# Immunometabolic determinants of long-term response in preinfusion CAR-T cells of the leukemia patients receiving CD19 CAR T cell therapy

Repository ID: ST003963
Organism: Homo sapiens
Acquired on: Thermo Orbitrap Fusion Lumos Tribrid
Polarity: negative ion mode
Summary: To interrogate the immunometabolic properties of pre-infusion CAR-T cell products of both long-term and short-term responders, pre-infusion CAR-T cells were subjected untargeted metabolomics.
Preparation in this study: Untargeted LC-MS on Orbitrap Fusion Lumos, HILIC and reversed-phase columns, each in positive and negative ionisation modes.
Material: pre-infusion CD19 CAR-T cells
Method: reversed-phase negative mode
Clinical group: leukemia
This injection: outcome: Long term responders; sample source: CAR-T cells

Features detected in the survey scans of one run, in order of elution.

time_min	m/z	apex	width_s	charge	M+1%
0.46	199.900	7.6e4	28	-	-
0.46	306.859	6.2e4	34	-	-
0.46	159.894	5.9e4	40	-	-
0.46	223.902	5.7e4	28	-	-
0.46	348.860	5.6e4	34	-	-
0.46	274.859	4.4e4	34	-	-
0.47	123.947	2.2e5	5	-	-
0.47	118.927	1.2e5	4	-	-
0.47	145.051	8.3e4	52	-	-
0.49	202.049	7.4e4	5	-	-
0.50	112.999	2.9e5	16	-	-
0.51	129.019	8.8e4	25	-	-
0.51	116.035	5.6e4	50	-	-
0.51	171.911	4.5e4	30	-	-
0.52	118.927	1.2e5	4	-	-
0.52	202.473	7.8e4	10	-	-
0.52	566.772	4.2e4	34	-	-
0.56	209.927	8.9e4	35	-	-
0.56	242.887	8.3e4	24	-	-
0.56	201.999	6.2e4	5	-	-
0.56	202.051	5.5e4	7	-	-
0.56	241.892	5.3e4	27	-	-
0.63	205.839	2.1e5	18	-	-
0.63	101.941	1.2e5	30	-	-
0.63	147.947	5.5e4	20	-	-
0.64	114.934	2.2e5	7	-	-
0.67	202.058	1.9e5	5	-	-
0.68	356.831	8.1e4	20	-	-
0.68	202.103	8.0e4	3	-	-
0.68	201.682	6.6e4	4	-	-
0.68	537.769	4.2e4	12	-	-
0.68	233.931	2.7e5	32	-	-
0.68	112.999	2.6e5	5	-	-
0.68	114.934	2.5e5	5	-	-
0.68	420.841	2.5e5	14	1	10
0.68	378.779	2.2e5	14	1	12
0.68	309.857	2.1e5	24	-	-
0.68	469.781	2.0e5	33	1	13
0.68	500.785	1.6e5	24	1	13
0.68	216.854	1.5e5	14	-	-
0.68	205.935	1.1e5	31	-	-
0.68	311.852	9.2e4	20	-	-
0.68	342.825	9.1e4	24	-	-
0.68	285.909	9.0e4	35	-	-
0.68	198.937	8.6e4	33	-	-
0.68	162.894	8.6e4	40	-	-
0.68	278.853	8.3e4	14	-	-
0.68	143.936	7.3e4	31	-	-
0.68	329.839	6.8e4	14	-	-
0.68	259.856	6.4e4	15	-	-
0.68	163.942	6.4e4	33	-	-
0.68	324.859	6.1e4	14	-	-
0.68	395.781	6.0e4	33	-	-
0.68	190.889	5.9e4	40	-	-
0.68	224.921	5.7e4	25	-	-
0.68	173.871	5.6e4	15	-	-
0.68	660.710	5.2e4	34	1	26
0.68	251.822	5.2e4	14	-	-
0.68	130.937	5.1e4	19	-	-
0.68	488.829	4.7e4	11	-	-
0.68	174.864	4.6e4	15	-	-
0.68	187.889	4.5e4	34	-	-
0.68	188.888	4.4e4	30	-	-
0.69	239.903	1.7e5	34	-	-
0.69	350.858	1.5e5	14	-	-
0.69	202.100	1.1e5	6	-	-
0.69	446.766	7.9e4	11	1	19
0.69	257.914	5.9e4	33	-	-
0.69	463.768	4.6e4	14	-	-
0.69	377.844	4.4e4	13	-	-
0.70	197.809	1.1e5	3	-	-
0.70	199.806	4.3e4	9	-	-
0.71	207.836	1.9e5	20	-	-
0.71	195.812	7.1e4	9	-	-
0.71	209.833	6.0e4	18	-	-
0.74	100.934	2.9e5	20	-	-
0.74	163.898	9.7e4	18	-	-
0.79	231.916	5.4e4	6	-	-
0.80	421.837	1.0e5	6	-	-
0.80	505.865	5.4e4	3	-	-
0.81	304.909	3.3e5	6	1	23
0.81	230.909	3.3e5	6	1	23
0.81	466.834	2.6e5	6	1	30
0.81	405.864	2.2e5	5	1	15
0.81	289.949	2.1e5	5	-	-
0.81	246.886	1.2e5	6	-	-
0.81	418.891	1.1e5	5	-	-
0.81	308.905	1.1e5	6	-	-
0.81	298.884	1.1e5	5	1	26
0.81	404.915	1.0e5	4	-	-
0.81	347.837	8.6e4	6	-	-
0.81	290.949	8.5e4	5	-	-
0.81	156.963	7.4e4	6	-	-
0.81	320.886	7.2e4	6	-	-
0.81	375.831	6.8e4	6	-	-
0.81	246.960	6.8e4	5	-	-
0.81	265.877	6.1e4	6	-	-
0.81	264.927	5.4e4	5	-	-
0.81	276.954	4.8e4	5	-	-
0.81	244.964	4.8e4	5	-	-
